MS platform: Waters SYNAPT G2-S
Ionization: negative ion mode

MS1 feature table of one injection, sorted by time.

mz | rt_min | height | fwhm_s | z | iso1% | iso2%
341.227 | 7.61 | 2.5e2 | 20 | - | - | -
470.274 | 7.61 | 2.2e2 | 36 | - | - | -
513.295 | 7.61 | 2.2e2 | 48 | - | - | -
211.999 | 7.61 | 2.1e2 | 28 | - | - | -
447.250 | 7.66 | 9.5e2 | 32 | 1 | 34 | -
441.165 | 7.66 | 4.1e2 | 16 | - | - | -
461.138 | 7.66 | 3.6e2 | 16 | - | - | -
407.161 | 7.66 | 2.6e2 | 40 | - | - | -
425.245 | 7.72 | 1.3e3 | 15 | - | - | -
211.167 | 7.72 | 5.4e2 | 23 | - | - | -
473.264 | 7.80 | 6.3e2 | 25 | - | - | -
471.283 | 7.80 | 4.4e2 | 23 | - | - | -
395.236 | 7.80 | 3.8e2 | 41 | - | - | -
333.202 | 7.80 | 2.7e2 | 28 | - | - | -
315.248 | 7.86 | 7.4e2 | 23 | - | - | -
399.193 | 7.86 | 5.3e2 | 21 | - | - | -
465.200 | 7.94 | 9.1e2 | 28 | - | - | -
183.010 | 7.94 | 7.6e2 | 36 | - | - | -
480.263 | 7.94 | 3.0e2 | 21 | - | - | -
461.147 | 7.94 | 3.0e2 | 64 | - | - | -
281.126 | 7.94 | 2.0e2 | 25 | - | - | -
241.178 | 7.99 | 2.8e2 | 23 | - | - | -
339.157 | 7.99 | 2.2e2 | 28 | - | - | -
393.163 | 8.07 | 1.6e3 | 33 | 1 | 40 | 12
307.188 | 8.07 | 4.6e2 | 40 | - | - | -
512.250 | 8.07 | 1.6e2 | 20 | - | - | -
479.219 | 8.13 | 8.4e2 | 28 | - | - | -
465.092 | 8.13 | 3.9e2 | 24 | - | - | -
453.222 | 8.13 | 3.5e2 | 20 | - | - | -
134.060 | 8.13 | 2.2e2 | 31 | - | - | -
441.243 | 8.19 | 1.2e3 | 15 | - | - | -
327.186 | 8.19 | 9.5e2 | 20 | - | - | -
200.855 | 8.19 | 2.1e2 | 41 | - | - | -
232.825 | 8.19 | 1.6e2 | 36 | - | - | -
195.904 | 8.27 | 2.5e2 | 51 | - | - | -
104.953 | 8.27 | 1.5e2 | 23 | - | - | -
411.227 | 8.32 | 4.3e2 | 28 | - | - | -
243.193 | 8.40 | 5.4e2 | 23 | - | - | -
295.132 | 8.40 | 4.6e2 | 31 | - | - | -
311.218 | 8.40 | 2.8e2 | 59 | - | - | -
271.060 | 8.46 | 6.8e2 | 31 | - | - | -
328.897 | 8.46 | 6.6e2 | 109 | - | - | -
150.914 | 8.46 | 5.7e2 | 76 | - | - | -
279.158 | 8.46 | 2.6e2 | 61 | - | - | -
107.049 | 8.46 | 1.8e2 | 61 | - | - | -
240.907 | 8.54 | 3.4e2 | 59 | - | - | -
295.223 | 8.60 | 3.2e2 | 40 | - | - | -
407.177 | 8.60 | 3.0e2 | 20 | - | - | -
241.176 | 8.60 | 2.4e2 | 25 | - | - | -
279.607 | 8.60 | 2.2e2 | 36 | - | - | -
176.857 | 8.60 | 1.2e2 | 36 | - | - | -
266.147 | 8.65 | 4.4e2 | 96 | - | - | -
573.321 | 8.65 | 2.8e2 | 25 | - | - | -
196.919 | 8.65 | 2.1e2 | 44 | - | - | -
381.227 | 8.73 | 2.6e2 | 48 | - | - | -
313.233 | 8.79 | 6.5e2 | 25 | - | - | -
398.879 | 8.79 | 4.5e2 | 36 | - | - | -
335.218 | 8.79 | 3.2e2 | 36 | - | - | -
174.862 | 8.79 | 2.9e2 | 84 | - | - | -
309.169 | 8.87 | 5.7e2 | 73 | - | - | -
349.200 | 8.87 | 2.9e2 | 16 | - | - | -
179.055 | 8.87 | 1.5e2 | 36 | - | - | -
184.875 | 8.87 | 1.2e2 | 35 | - | - | -
473.271 | 8.93 | 1.2e3 | 36 | 1 | 40 | -
321.204 | 8.93 | 5.1e2 | 93 | - | - | -
367.208 | 8.93 | 3.5e2 | 25 | - | - | -
395.240 | 8.93 | 2.3e2 | 31 | - | - | -
166.909 | 8.93 | 2.2e2 | 100 | - | - | -
191.017 | 8.93 | 1.5e2 | 31 | - | - | -
396.884 | 9.00 | 5.8e2 | 117 | - | - | -
129.975 | 9.00 | 4.7e2 | 93 | - | - | -
330.895 | 9.00 | 2.5e2 | 31 | - | - | -
187.095 | 9.00 | 1.9e2 | 40 | - | - | -
307.189 | 9.06 | 7.5e2 | 31 | - | - | -
148.919 | 9.06 | 2.8e2 | 28 | - | - | -
240.908 | 9.06 | 1.9e2 | 43 | - | - | -
271.225 | 9.20 | 1.1e3 | 16 | - | - | -
365.225 | 9.20 | 3.3e2 | 28 | - | - | -
146.922 | 9.26 | 2.8e2 | 119 | - | - | -
312.169 | 9.34 | 1.9e2 | 23 | - | - | -
326.898 | 9.39 | 1.3e3 | 53 | - | - | -
258.912 | 9.39 | 7.6e2 | 76 | - | - | -
269.207 | 9.39 | 5.7e2 | 13 | - | - | -
102.948 | 9.39 | 5.2e2 | 60 | - | - | -
283.223 | 9.39 | 2.8e2 | 45 | - | - | -
530.854 | 9.39 | 2.5e2 | 56 | - | - | -
384.853 | 9.39 | 2.2e2 | 23 | - | - | -
187.005 | 9.47 | 1.4e3 | 93 | - | - | -
146.938 | 9.47 | 7.9e2 | 49 | - | - | -
192.927 | 9.47 | 4.6e2 | 152 | - | - | -
462.869 | 9.47 | 4.5e2 | 23 | - | - | -
614.810 | 9.47 | 3.9e2 | 56 | - | - | -
260.914 | 9.47 | 3.0e2 | 33 | - | - | -
196.023 | 9.47 | 2.8e2 | 48 | - | - | -
646.839 | 9.47 | 2.4e2 | 104 | - | - | -
250.961 | 9.47 | 2.4e2 | 17 | - | - | -
694.758 | 9.47 | 2.3e2 | 28 | - | - | -
412.855 | 9.47 | 2.1e2 | 32 | - | - | -
480.838 | 9.47 | 2.0e2 | 23 | - | - | -
452.749 | 9.47 | 2.0e2 | 36 | - | - | -
